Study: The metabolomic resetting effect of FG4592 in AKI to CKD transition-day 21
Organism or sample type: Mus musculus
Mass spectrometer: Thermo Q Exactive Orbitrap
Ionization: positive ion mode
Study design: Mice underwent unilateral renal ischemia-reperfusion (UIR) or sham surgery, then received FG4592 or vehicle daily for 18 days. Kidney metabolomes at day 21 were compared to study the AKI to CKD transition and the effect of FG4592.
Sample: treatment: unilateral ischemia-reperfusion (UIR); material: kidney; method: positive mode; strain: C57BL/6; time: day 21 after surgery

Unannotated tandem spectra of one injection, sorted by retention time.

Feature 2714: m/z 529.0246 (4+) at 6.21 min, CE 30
(226.118,100)
(183.149,88)
(217.082,79)
(243.145,77)
(209.092,70)
(436.255,66)
(453.282,62)
(323.171,58)
(313.186,56)
(208.108,53)

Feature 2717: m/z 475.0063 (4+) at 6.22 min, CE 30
(323.171,100)
(240.134,100)
(243.145,57)
(453.283,55)
(656.357,51)
(212.103,50)
(436.256,49)
(226.118,47)
(257.123,47)
(340.197,46)

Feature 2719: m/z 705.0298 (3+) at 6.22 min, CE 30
(226.118,100)
(183.149,98)
(209.092,84)
(313.187,74)
(243.145,61)
(656.360,59)
(325.185,56)
(217.081,49)
(308.159,47)
(436.253,45)

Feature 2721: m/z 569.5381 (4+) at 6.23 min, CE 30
(247.068,100)
(1454.972,93)
(200.992,83)
(626.839,80)
(394.365,70)
(358.856,69)
(224.102,68)
(356.768,62)
(211.275,56)
(183.149,50)

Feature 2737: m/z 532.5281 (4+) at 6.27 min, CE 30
(601.296,100)
(341.164,46)
(240.134,41)
(230.114,36)
(583.283,34)
(602.295,30)
(302.125,18)
(659.341,16)
(216.134,14)
(658.842,11)

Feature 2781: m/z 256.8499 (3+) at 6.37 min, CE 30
(112.051,100)
(143.094,47)
(202.107,29)
(123.117,28)
(193.138,21)
(140.069,19)
(151.087,17)
(190.061,16)
(228.101,13)
(57.071,13)

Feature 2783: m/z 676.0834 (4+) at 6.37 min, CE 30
(831.385,100)
(832.386,45)
(203.102,43)
(231.097,34)
(813.373,25)
(814.370,22)
(313.186,20)
(601.292,20)
(240.134,19)
(589.244,10)

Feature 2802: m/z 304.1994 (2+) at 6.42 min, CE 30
(70.066,100)
(413.287,25)
(203.150,12)
(255.673,11)
(98.060,11)
(510.341,11)
(86.097,8)
(126.055,8)
(223.107,6)
(414.289,5)

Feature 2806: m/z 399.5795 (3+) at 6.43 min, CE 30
(141.102,100)
(417.768,74)
(466.298,71)
(126.055,63)
(418.269,37)
(120.081,33)
(466.798,30)
(169.097,29)
(129.103,26)
(122.097,16)

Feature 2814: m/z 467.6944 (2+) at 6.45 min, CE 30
(148.060,100)
(130.050,49)
(102.055,48)
(129.102,44)
(104.053,40)
(84.045,34)
(84.081,31)
(70.066,23)
(213.087,22)
(344.126,19)

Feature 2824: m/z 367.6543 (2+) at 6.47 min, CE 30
(229.097,100)
(60.045,100)
(188.071,94)
(102.055,79)
(332.112,77)
(129.102,75)
(70.066,69)
(130.050,49)
(104.053,36)
(362.139,35)

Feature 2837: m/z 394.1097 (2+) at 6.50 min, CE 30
(70.066,100)
(158.060,59)
(84.081,38)
(149.023,30)
(102.055,30)
(129.102,30)
(86.097,29)
(92.674,16)
(150.027,14)
(60.045,13)

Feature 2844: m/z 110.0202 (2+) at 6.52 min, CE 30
(87.004,100)
(96.010,34)
(131.974,23)
(113.964,20)
(98.512,18)
(69.070,9)
(97.010,6)
(87.506,5)
(94.012,5)

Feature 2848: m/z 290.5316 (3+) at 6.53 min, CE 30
(86.097,100)
(72.081,89)
(143.118,50)
(129.102,45)
(199.180,35)
(226.155,31)
(248.160,22)
(473.308,17)
(185.165,17)
(70.066,13)

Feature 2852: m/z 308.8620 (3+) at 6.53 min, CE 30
(72.081,100)
(290.159,50)
(272.149,29)
(86.097,28)
(70.066,27)
(413.255,26)
(413.760,17)
(146.117,11)
(137.046,10)
(291.163,9)

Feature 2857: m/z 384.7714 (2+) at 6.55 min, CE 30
(102.092,100)
(334.727,29)
(123.117,28)
(384.772,23)
(234.177,22)
(585.374,22)
(202.107,19)
(184.170,15)
(485.286,13)
(284.186,12)

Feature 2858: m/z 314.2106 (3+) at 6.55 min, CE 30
(86.097,100)
(72.081,75)
(255.134,49)
(143.118,43)
(129.102,40)
(199.181,33)
(314.207,30)
(226.155,23)
(185.165,21)
(70.066,18)

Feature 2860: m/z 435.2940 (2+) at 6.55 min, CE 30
(143.118,100)
(86.097,71)
(129.102,58)
(171.113,49)
(72.081,49)
(226.154,46)
(70.066,36)
(248.160,24)
(473.309,21)
(84.081,16)

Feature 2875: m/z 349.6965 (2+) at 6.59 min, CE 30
(70.066,100)
(181.115,28)
(389.217,24)
(195.112,15)
(292.165,12)
(213.123,12)
(229.097,11)
(181.617,8)
(188.070,7)
(332.113,7)

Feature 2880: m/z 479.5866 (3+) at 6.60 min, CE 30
(129.102,100)
(189.087,58)
(147.113,52)
(260.197,49)
(169.097,41)
(705.413,38)
(215.102,24)
(187.107,22)
(217.082,21)
(383.229,16)

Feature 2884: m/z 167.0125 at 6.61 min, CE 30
(120.081,100)
(149.023,33)
(84.960,29)
(121.084,14)
(102.971,8)
(120.981,5)
(143.997,4)

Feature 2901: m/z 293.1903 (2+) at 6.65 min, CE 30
(202.107,100)
(243.146,79)
(143.094,54)
(123.117,32)
(145.049,26)
(193.138,24)
(57.071,20)
(302.197,18)
(85.065,18)
(70.066,18)

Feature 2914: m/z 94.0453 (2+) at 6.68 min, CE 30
(71.030,100)
(80.035,57)
(91.055,40)
(82.538,22)
(53.039,16)
(71.530,15)
(68.527,10)
(105.045,10)
(59.522,9)
(80.535,8)

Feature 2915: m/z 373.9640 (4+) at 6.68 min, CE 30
(132.065,100)
(129.102,88)
(243.133,52)
(245.149,32)
(114.055,21)
(563.329,16)
(116.071,7)
(310.175,7)
(201.124,7)
(130.106,7)

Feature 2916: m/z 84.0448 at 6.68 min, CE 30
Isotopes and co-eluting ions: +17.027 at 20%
(84.045,100)
(56.050,22)
(55.055,1)

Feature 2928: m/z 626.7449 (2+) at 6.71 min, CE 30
(187.108,100)
(290.087,36)
(197.044,27)
(167.034,21)
(121.029,18)
(204.087,15)
(126.055,14)
(215.054,10)
(186.076,9)
(272.076,8)

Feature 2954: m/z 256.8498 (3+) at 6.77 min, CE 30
(102.092,100)
(193.138,63)
(123.117,51)
(302.196,35)
(202.107,25)
(81.070,17)
(193.640,14)
(345.238,14)
(62.061,12)
(164.610,7)

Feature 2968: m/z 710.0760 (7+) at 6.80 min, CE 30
(585.249,100)
(916.368,86)
(831.401,81)
(544.206,70)
(785.400,63)
(656.364,62)
(344.127,60)
(442.229,58)
(787.315,55)
(716.285,55)

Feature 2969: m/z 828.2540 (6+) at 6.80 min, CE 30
(831.404,100)
(830.904,93)
(619.304,51)
(544.207,51)
(1005.438,50)
(916.365,47)
(831.907,46)
(355.160,45)
(585.249,40)
(787.318,40)

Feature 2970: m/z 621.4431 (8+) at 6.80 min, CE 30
(585.250,100)
(656.361,44)
(716.287,41)
(344.127,39)
(442.231,39)
(544.207,38)
(916.366,35)
(424.219,31)
(514.262,31)
(355.160,30)

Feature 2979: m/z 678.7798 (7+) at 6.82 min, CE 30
(585.250,100)
(723.367,72)
(722.868,67)
(716.290,45)
(442.233,43)
(344.128,37)
(916.370,37)
(787.329,33)
(403.229,31)
(544.209,31)

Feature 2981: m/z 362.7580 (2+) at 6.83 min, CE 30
(102.092,100)
(123.117,39)
(202.108,33)
(58.066,26)
(70.066,25)
(541.349,21)
(140.144,17)
(319.157,13)
(362.757,13)
(86.097,11)

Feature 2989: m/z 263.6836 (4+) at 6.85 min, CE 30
(123.117,100)
(193.138,83)
(202.107,79)
(102.092,70)
(143.094,58)
(302.196,44)
(81.070,35)
(86.097,32)
(132.102,24)
(193.640,18)

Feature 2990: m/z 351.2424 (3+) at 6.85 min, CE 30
(102.092,100)
(193.138,93)
(123.117,66)
(202.107,64)
(284.684,42)
(334.728,35)
(120.081,32)
(302.197,30)
(184.169,29)
(184.133,24)

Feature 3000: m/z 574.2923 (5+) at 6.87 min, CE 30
(585.251,100)
(226.118,49)
(213.087,38)
(215.139,32)
(586.254,31)
(716.290,28)
(240.134,26)
(244.129,24)
(344.127,21)
(241.082,19)

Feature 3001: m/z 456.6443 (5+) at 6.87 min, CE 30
(226.118,100)
(213.087,83)
(209.092,57)
(240.134,54)
(585.251,50)
(993.604,41)
(185.092,38)
(215.139,36)
(603.418,36)
(275.208,36)

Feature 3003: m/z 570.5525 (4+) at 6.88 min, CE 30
(585.252,100)
(226.118,56)
(240.134,42)
(213.087,40)
(586.256,33)
(244.129,32)
(716.290,32)
(993.606,31)
(275.208,28)
(215.139,28)

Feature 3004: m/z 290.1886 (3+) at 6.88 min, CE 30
(202.107,100)
(143.094,88)
(158.117,82)
(123.117,79)
(243.115,39)
(243.146,37)
(70.066,34)
(145.050,18)
(132.011,17)
(81.071,17)

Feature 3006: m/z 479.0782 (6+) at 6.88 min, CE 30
(213.087,100)
(226.119,83)
(241.082,75)
(215.139,71)
(456.208,62)
(240.134,56)
(209.092,45)
(244.129,45)
(344.126,41)
(201.087,41)

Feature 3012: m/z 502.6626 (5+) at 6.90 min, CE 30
(585.251,100)
(226.118,82)
(213.087,69)
(377.203,56)
(215.139,50)
(240.134,43)
(249.108,42)
(209.092,42)
(505.297,38)
(244.129,36)

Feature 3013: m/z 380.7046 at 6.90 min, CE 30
(363.139,100)
(226.118,94)
(213.087,61)
(240.134,59)
(215.139,34)
(244.129,31)
(197.129,30)
(275.207,29)
(209.093,27)
(173.092,26)

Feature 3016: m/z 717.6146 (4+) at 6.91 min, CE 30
(226.118,100)
(213.087,74)
(244.129,41)
(585.250,41)
(344.127,37)
(544.207,36)
(258.109,31)
(240.134,29)
(976.534,28)
(787.331,24)

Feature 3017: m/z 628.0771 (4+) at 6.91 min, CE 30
(226.118,100)
(213.087,93)
(585.251,82)
(377.203,62)
(240.134,56)
(344.127,52)
(244.129,50)
(505.298,45)
(716.290,44)
(249.107,44)

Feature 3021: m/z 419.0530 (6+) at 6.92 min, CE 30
(456.210,100)
(215.139,72)
(213.087,68)
(226.118,65)
(240.134,46)
(201.087,44)
(244.129,42)
(197.128,38)
(612.354,38)
(249.108,37)

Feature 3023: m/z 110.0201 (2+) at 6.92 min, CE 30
(87.004,100)
(96.010,26)
(131.974,22)
(113.964,20)
(98.512,18)
(69.070,8)
(94.012,5)
(87.506,5)
(97.010,5)

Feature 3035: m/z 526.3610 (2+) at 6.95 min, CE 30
(102.092,100)
(123.117,13)
(202.107,11)
(868.552,10)
(385.269,8)
(84.081,7)
(375.765,6)
(526.365,6)
(103.095,5)
(128.107,5)

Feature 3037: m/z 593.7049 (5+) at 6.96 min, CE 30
(569.256,100)
(226.119,71)
(240.134,69)
(886.353,68)
(244.129,49)
(656.360,45)
(632.343,43)
(773.312,42)
(887.366,40)
(213.087,39)

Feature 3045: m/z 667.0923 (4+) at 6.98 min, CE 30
(316.114,100)
(227.066,90)
(387.150,34)
(288.119,31)
(245.077,28)
(187.071,27)
(217.082,24)
(286.104,24)
(1090.571,22)
(258.108,21)

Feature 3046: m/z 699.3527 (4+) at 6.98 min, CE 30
(316.114,100)
(227.066,79)
(387.150,34)
(288.119,29)
(245.076,27)
(259.091,25)
(258.108,22)
(217.082,22)
(286.103,20)
(1155.092,18)

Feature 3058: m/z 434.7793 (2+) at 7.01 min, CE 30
(102.092,100)
(334.727,70)
(123.117,46)
(485.285,25)
(202.107,24)
(335.229,23)
(284.186,17)
(70.066,16)
(234.178,14)
(84.081,12)

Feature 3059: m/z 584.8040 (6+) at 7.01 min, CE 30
(244.129,100)
(787.327,81)
(716.292,69)
(916.372,68)
(544.207,64)
(763.429,61)
(344.126,33)
(700.861,31)
(415.165,30)
(1023.047,29)

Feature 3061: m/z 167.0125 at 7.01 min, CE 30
(120.081,100)
(84.960,40)
(149.023,35)
(121.084,13)
(102.970,13)
(120.981,7)
(143.997,5)

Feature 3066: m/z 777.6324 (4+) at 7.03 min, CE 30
(316.113,100)
(227.066,78)
(387.150,40)
(288.119,30)
(245.076,23)
(244.092,23)
(258.108,14)
(317.117,13)
(217.082,13)
(286.103,10)

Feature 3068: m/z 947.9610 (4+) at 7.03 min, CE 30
(316.114,100)
(387.150,55)
(288.119,21)
(317.117,15)
(700.335,12)
(1273.534,11)
(1272.544,11)
(301.150,11)
(1371.612,9)
(1372.603,9)

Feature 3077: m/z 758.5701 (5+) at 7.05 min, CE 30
(316.114,100)
(387.150,47)
(288.119,27)
(301.150,16)
(317.116,14)
(700.333,12)
(286.103,10)
(815.365,10)
(388.153,9)
(814.379,9)

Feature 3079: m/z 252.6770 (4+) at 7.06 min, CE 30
(123.117,100)
(171.125,63)
(102.092,62)
(202.107,55)
(147.080,47)
(193.139,45)
(193.086,39)
(258.170,37)
(104.107,36)
(81.070,33)

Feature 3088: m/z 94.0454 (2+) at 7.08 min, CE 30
(71.030,100)
(80.035,49)
(91.055,26)
(82.538,16)
(71.530,14)
(53.039,12)
(59.522,11)
(68.527,7)
(80.535,6)
(105.045,6)

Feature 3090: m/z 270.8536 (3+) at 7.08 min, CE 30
(123.117,100)
(144.102,86)
(102.092,85)
(202.107,45)
(193.138,44)
(81.070,33)
(214.143,33)
(87.045,28)
(302.196,28)
(344.205,23)

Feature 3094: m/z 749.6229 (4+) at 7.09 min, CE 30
(316.114,100)
(227.066,68)
(387.150,32)
(288.119,24)
(245.076,23)
(219.098,18)
(258.109,17)
(286.103,14)
(317.116,13)
(215.102,13)

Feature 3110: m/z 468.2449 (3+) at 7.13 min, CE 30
(331.161,100)
(226.119,67)
(129.102,56)
(314.134,39)
(574.280,26)
(226.153,24)
(617.293,20)
(120.081,20)
(502.265,19)
(716.362,14)
